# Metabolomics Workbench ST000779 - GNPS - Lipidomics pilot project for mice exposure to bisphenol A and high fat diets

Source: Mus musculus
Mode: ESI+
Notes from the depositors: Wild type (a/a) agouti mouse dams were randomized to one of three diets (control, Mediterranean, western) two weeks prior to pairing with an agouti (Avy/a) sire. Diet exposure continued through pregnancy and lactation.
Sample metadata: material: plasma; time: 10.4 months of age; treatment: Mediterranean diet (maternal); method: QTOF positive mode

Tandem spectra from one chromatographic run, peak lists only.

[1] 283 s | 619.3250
Product m/z	rel. int.
184.0740	18
223.0481	2
223.0551	5
224.0533	2
279.1128	2
280.1152	5
321.0314	2
336.1872	2
372.0618	5
397.3834	11
411.3928	3
414.3292	7
453.1251	5
454.1281	7
455.1300	5
509.1841	20
510.1494	2
510.1898	28
511.1938	18
511.2237	5
566.2524	39
566.4536	27
567.2585	20
567.2850	2
567.4565	20
576.4318	2
576.4557	6
594.4528	100

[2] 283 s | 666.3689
Product m/z	rel. int.
223.0496	1
271.2063	1
279.1169	1
335.1779	2
433.1546	2
453.1192	2
509.1857	8
510.1868	1
565.2482	6
566.2500	2
566.4513	2
567.2486	1
567.4622	2
594.4505	6
619.1873	1
619.3534	1
621.3094	69
659.2672	59
664.2525	1
666.3687	100

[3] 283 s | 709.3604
Product m/z	rel. int.
88.0781	8
89.0817	2
223.0535	2
271.2068	2
279.1143	2
335.1795	3
433.1550	4
453.1241	4
509.1850	16
510.1953	1
565.2519	8
566.2597	1
594.4322	1
594.4567	2
621.3100	100
622.3152	7
643.3027	1
659.2646	34
666.3705	92

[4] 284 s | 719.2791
Product m/z	rel. int.
335.1740	1
377.0925	1
385.1154	1
433.1536	1
453.1243	3
509.1844	7
510.1857	1
565.2433	3
594.4465	1
621.2551	1
621.3115	50
622.3126	9
643.2801	1
643.2960	2
659.2631	14
666.3664	43
666.4232	1
708.3754	2
709.2315	1
709.3802	82
719.2787	100

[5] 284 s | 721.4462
Product m/z	rel. int.
100.1136	25
101.1143	7
509.1862	4
621.3109	24
622.3126	20
659.2653	8
666.3662	19
677.2694	3
709.3774	47
719.1331	3
719.2791	100
719.4214	2

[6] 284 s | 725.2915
Product m/z	rel. int.
509.1822	1
621.3083	4
622.3110	7
643.2908	22
666.3759	3
684.2413	1
709.3826	6
719.2793	14
721.2849	4
721.4188	100
725.2952	11

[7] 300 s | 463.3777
Product m/z	rel. int.
139.0757	1
164.1063	1
165.0541	1
165.0927	1
167.0698	2
175.1098	1
177.0905	9
179.0700	1
189.1262	1
195.0338	1
202.1214	1
203.1309	2
289.2901	1
307.2982	1
308.3062	1
375.3299	1
385.3468	2
399.3635	4
403.3568	4
413.3652	2
417.3748	5
427.3565	5
428.3895	100
445.3689	26
446.2860	1
446.3954	40
463.3784	38

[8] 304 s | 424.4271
Product m/z	rel. int.
59.0633	100
149.0237	2
195.0351	3
230.1349	1
230.2474	1
239.1515	5
341.2303	2
343.1962	2
357.0071	2
366.3732	3
406.3528	3
407.2458	1
407.3367	5
424.4265	69

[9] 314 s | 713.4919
Product m/z	rel. int.
184.0734	20
299.1051	1
449.2106	2
683.5518	1
701.5605	46
711.2455	1
713.4904	100

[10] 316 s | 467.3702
Product m/z	rel. int.
59.0635	1
193.0853	1
195.0390	2
217.0181	21
233.1640	1
307.3041	2
316.1842	1
363.2866	1
374.9831	1
381.2990	13
411.0491	6
417.3710	1
427.3593	2
428.3885	1
435.3479	14
445.2809	1
445.3351	2
445.3669	12
445.4193	1
467.3725	100

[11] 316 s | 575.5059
Product m/z	rel. int.
195.0372	1
217.0177	5
273.0075	1
319.2618	1
381.3014	13
411.0446	2
435.3441	10
445.3645	8
465.9034	1
467.3233	1
467.3734	100
575.5043	63

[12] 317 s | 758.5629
Product m/z	rel. int.
184.0734	12
540.4769	26
599.5082	2
664.4687	35
723.5437	100
758.5721	49

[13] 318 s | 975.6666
Product m/z	rel. int.
59.0625	2
184.0736	2
540.4789	2
664.4688	3
723.5433	10
758.5726	16
975.6714	100

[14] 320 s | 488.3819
Product m/z	rel. int.
146.8735	8
148.8873	7
165.0905	8
177.1132	6
195.0388	6
233.1911	12
250.9940	3
251.9969	4
269.0049	12
270.0095	11
277.2156	13
321.2462	6
327.2559	6
341.3058	51
342.9197	10
343.9186	3
359.2067	39
360.9289	8
361.9341	5
413.3211	4
427.0063	2
428.0184	36
445.0244	21
446.0265	98
446.9865	3
460.0446	3
464.0345	3
471.3340	100

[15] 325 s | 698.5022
Product m/z	rel. int.
184.0737	25
521.1437	2
594.1729	2
638.1656	4
653.4464	5
656.1694	12
671.5497	1
689.5621	100
698.5022	12

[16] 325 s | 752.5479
Product m/z	rel. int.
100.1128	1
119.0862	1
184.0729	4
385.2947	1
519.3733	1
521.1436	2
594.1705	1
612.1811	1
626.1544	2
653.4410	11
656.1703	15
671.5433	1
687.3715	1
689.5609	28
692.2414	1
698.1799	6
698.3502	1
698.4518	1
698.5028	11
750.1785	1
752.5472	100

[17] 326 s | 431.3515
Product m/z	rel. int.
116.9682	4
137.0954	2
149.0971	4
151.0751	2
163.1122	7
164.1160	3
165.0914	40
166.0944	20
167.0699	5
167.0964	8
175.1141	3
177.0923	7
178.0939	2
191.1068	8
192.1101	2
193.1144	2
195.0361	63
201.1294	3
205.1229	7
206.1261	3
219.1397	3
220.1397	2
233.1539	2
237.0837	100
401.3393	2
403.3509	3
413.3655	4
429.3742	50

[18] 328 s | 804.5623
Product m/z	rel. int.
184.0732	19
469.3639	2
575.5031	19
579.5334	1
621.4826	1
745.4705	1
747.5137	1
764.4845	1
764.5350	3
802.0046	1
804.5541	100

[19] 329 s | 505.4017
Product m/z	rel. int.
59.0632	43
149.0225	14
165.0904	2
195.0351	13
211.0290	2
213.1228	2
251.0687	3
253.0874	11
278.9875	2
289.1797	15
307.1902	9
313.2744	69
361.0222	4
371.0672	3
387.3683	2
389.0650	4
405.3719	5
422.2102	4
429.3763	9
429.3958	2
437.3567	2
444.9817	3
445.3637	3
447.1418	4
447.2197	3
447.2487	2
447.3503	100
505.4039	32

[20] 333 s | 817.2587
Product m/z	rel. int.
59.0626	4
184.0737	2
195.0358	2
238.0846	1
397.3692	13
415.3765	6
429.0238	1
435.9919	1
437.1865	1
437.2347	2
437.2622	3
437.3605	100
437.4362	2
445.0255	1
446.0217	2
604.0318	3
605.0386	4
621.0392	1
622.0289	2
622.0603	1
623.0228	2
623.0560	5
623.1913	3
641.1965	2
641.4877	2
759.5786	2
799.0630	9
817.2557	26

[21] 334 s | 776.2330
Product m/z	rel. int.
184.0734	14
355.0714	2
371.1022	3
429.0897	1
445.1230	2
503.1057	1
571.4639	1
593.4540	2
695.4543	1
717.4487	3
730.5427	5
741.1932	1
754.5397	100
776.2314	7

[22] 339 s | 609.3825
Product m/z	rel. int.
59.0638	12
184.0742	1
217.0216	2
327.0791	25
383.1403	36
393.0404	6
415.2136	15
415.2657	1
439.2043	84
491.3007	1
495.2660	58
548.9629	1
548.9869	2
549.5945	1
551.2438	1
551.3279	100
551.4394	3
551.5048	5
591.1071	2
609.3826	88

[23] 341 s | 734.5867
Product m/z	rel. int.
149.0961	2
165.0917	2
177.0903	8
184.0738	7
191.1434	2
205.1213	1
233.1533	2
264.2687	2
282.2788	9
300.2986	3
364.3578	18
373.3213	2
383.3727	1
401.3796	3
429.3736	42
472.3338	2
488.9897	2
489.2455	3
489.3947	60
536.5090	9
554.5140	27
557.1616	2
572.5265	73
593.4536	2
614.2331	2
616.1778	100
656.1738	2
674.2313	20

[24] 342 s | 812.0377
Product m/z	rel. int.
184.0729	3
441.9860	4
515.9026	1
558.1630	1
559.1686	1
575.9578	1
597.4857	2
616.1765	4
617.1798	22
618.0059	35
618.1826	52
619.4705	22
743.4634	21
802.5387	100
812.0363	10

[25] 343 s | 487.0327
Product m/z	rel. int.
146.8749	16
148.8866	8
152.9875	1
195.0316	1
232.9839	14
250.9964	17
269.0062	15
287.0199	2
324.9076	13
342.9236	19
360.9259	6
402.9665	3
427.0131	63
444.9872	2
445.0245	100
459.0377	2
463.0565	2
487.0317	27

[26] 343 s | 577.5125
Product m/z	rel. int.
146.8741	5
148.8867	3
195.0369	5
250.9923	6
269.0034	25
287.0151	4
293.2016	1
342.9190	15
358.9117	1
360.9293	11
384.9608	3
427.0108	23
445.0219	100
463.0440	2
486.9508	1
487.0310	20
487.0518	7
487.2901	1
487.3627	4
487.3898	3
560.3964	1

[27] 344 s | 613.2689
Product m/z	rel. int.
195.0362	3
239.2376	14
250.9968	5
269.0045	33
287.0172	4
340.0067	8
342.9170	13
360.9275	19
393.0252	8
419.1455	4
427.0127	36
445.0214	100
448.9948	17
459.0455	6
463.0355	5
467.0045	3
476.3127	5
476.3373	4
487.0357	29
487.0702	10
487.3688	11
509.0170	7
559.2700	4
577.4067	17
577.4378	4
577.5198	74
577.5681	6
613.2771	96

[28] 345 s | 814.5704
Product m/z	rel. int.
184.0734	14
573.4900	2
595.4709	8
631.4700	1
719.4641	8
755.4675	2
756.5552	100
778.5381	39

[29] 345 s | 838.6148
Product m/z	rel. int.
184.0734	19
627.0001	1
631.4678	1
653.5439	1
755.4612	1
756.5558	67
778.5367	5
780.5557	100
814.5394	6
814.6041	10
838.6096	32

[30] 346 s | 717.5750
Product m/z	rel. int.
184.0737	100
264.2667	1
685.5638	3
703.5775	34
709.5772	1

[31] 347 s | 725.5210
Product m/z	rel. int.
146.9821	2
502.4987	1
542.4928	60
666.4858	100
717.5920	2
723.2673	3

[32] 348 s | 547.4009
Product m/z	rel. int.
55.0621	3
59.0610	4
71.0888	9
85.1041	2
107.0870	11
135.0813	24
165.1679	7
267.2707	28
267.2825	8
395.3064	14
413.3320	88
427.0089	32
445.0256	51
487.0309	11
529.3849	12
529.3989	16
547.4044	100

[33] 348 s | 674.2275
Product m/z	rel. int.
203.1791	1
341.3065	17
395.3157	1
614.1827	2
616.1784	17
627.5359	100
674.2344	4

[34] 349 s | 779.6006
Product m/z	rel. int.
146.9808	1
184.0728	10
341.3060	10
557.1641	3
574.4911	2
595.4773	2
596.4752	10
614.1813	5
616.1781	38
627.5363	100
674.2316	5
719.4573	2
720.4684	9
777.0631	2
779.6053	19

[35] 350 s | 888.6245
Product m/z	rel. int.
184.0731	2
341.3059	6
342.3097	5
627.5359	17
628.5393	100
669.4838	1
793.4800	1
806.5695	4
830.5723	20
852.5530	7

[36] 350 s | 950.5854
Product m/z	rel. int.
184.0733	9
341.3063	7
342.3102	6
627.5333	18
628.5395	100
756.5554	57
830.5715	21
888.5708	21
950.5873	20

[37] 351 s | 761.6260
Product m/z	rel. int.
184.0734	39
703.5792	10
756.5579	100

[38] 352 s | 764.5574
Product m/z	rel. int.
184.0734	23
579.5294	2
703.5786	21
706.5400	13
739.5297	1
756.5558	100
761.5878	17
764.5646	18

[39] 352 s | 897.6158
Product m/z	rel. int.
166.0633	1
184.0737	100
502.3320	4
520.3418	4
599.5068	2
703.5743	19
782.5726	67
897.6049	5

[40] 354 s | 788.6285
Product m/z	rel. int.
184.0736	32
203.1780	1
269.2258	1
361.2744	10
599.5072	1
603.5334	2
647.5057	90
706.5422	2
744.5558	100

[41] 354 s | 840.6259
Product m/z	rel. int.
184.0734	13
647.5040	6
744.5532	2
782.5713	100
788.5241	7
788.6158	2
818.5712	10
840.6226	21

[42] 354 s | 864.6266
Product m/z	rel. int.
184.0731	21
502.3354	2
604.5383	7
779.5443	1
782.5724	65
788.5276	1
804.0241	1
804.5468	1
806.5711	100
818.5728	2
840.6255	9
856.5084	4
856.5841	47
864.6218	25

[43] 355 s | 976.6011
Product m/z	rel. int.
184.0729	9
627.5369	4
782.5708	100
887.5633	2
909.5475	13
976.5993	30

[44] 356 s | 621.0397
Product m/z	rel. int.
146.8720	14
146.9818	1
148.8828	1
195.0364	2
215.1568	2
223.0574	4
225.0125	8
232.9817	9
243.0174	19
250.9922	9
259.0122	7
269.0131	9
271.0463	8
279.1147	3
324.9055	12
342.9191	6
427.0111	68
445.0281	41
495.3023	10
507.3305	29
509.1794	13
525.3434	4
542.3640	6
542.3800	13
565.2557	12
603.0299	55
619.0804	6
621.0428	100

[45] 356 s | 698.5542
Product m/z	rel. int.
146.8722	4
243.0170	8
250.9936	6
264.2693	16
269.0013	6
271.0508	7
342.9188	14
360.9328	7
427.0092	17
445.0227	64
483.2525	5
507.3346	23
509.1824	10
518.4911	31
518.9318	6
521.1420	9
536.4789	8
536.5049	9
542.3807	18
594.1641	10
603.0299	38
621.0407	61
621.3152	25
638.1600	37
656.1412	5
656.1699	48
681.4698	7
698.5607	100

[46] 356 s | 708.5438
Product m/z	rel. int.
184.0726	29
185.0760	8
186.0768	4
264.2675	4
342.9187	2
427.0187	3
445.0230	8
506.4923	1
507.3329	2
509.1953	2
518.4931	4
521.1370	3
521.1577	1
536.5106	2
565.2495	1
594.1744	1
603.0228	4
612.1855	2
621.0416	8
621.3094	3
621.3448	1
626.1564	2
656.1691	21
681.4642	1
698.1819	9
698.4927	2
698.5597	25
708.5457	100

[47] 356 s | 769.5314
Product m/z	rel. int.
184.0729	49
185.0770	10
186.0771	2
264.2691	2
445.0200	4
518.4855	3
521.1462	2
536.5193	2
594.1779	1
603.0366	2
621.0396	5
621.3066	2
626.1620	1
638.1721	1
656.1734	11
681.4797	2
698.1789	5
698.4906	1
698.5654	14
707.5338	2
707.5640	2
708.5450	100
711.4213	1
767.1340	1

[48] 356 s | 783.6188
Product m/z	rel. int.
184.0732	100
185.0759	30
521.3446	2
708.5493	5
769.5607	11
781.0994	13

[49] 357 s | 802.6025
Product m/z	rel. int.
184.0731	25
185.0757	1
362.2759	1
369.3530	3
404.3896	1
473.2048	1
502.3276	2
503.3307	1
504.3508	1
521.3486	1
600.5027	1
603.5229	1
605.5479	1
607.4704	4
619.4708	8
647.5008	1
648.5093	1
649.5125	10
731.4626	4
743.4666	7
744.5546	55
778.5503	1
782.5774	1
783.5748	34
790.5587	55
800.0533	1
802.5922	100

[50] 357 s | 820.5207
Product m/z	rel. int.
146.9817	2
162.9550	1
184.0730	4
465.2391	1
599.5054	12
621.4867	52
644.5297	1
745.4814	42
761.4528	13
804.5554	97
820.5313	100

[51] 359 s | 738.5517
Product m/z	rel. int.
184.0740	37
549.4952	1
597.4885	5
679.4700	2
729.5934	2
732.5574	100
738.5496	66
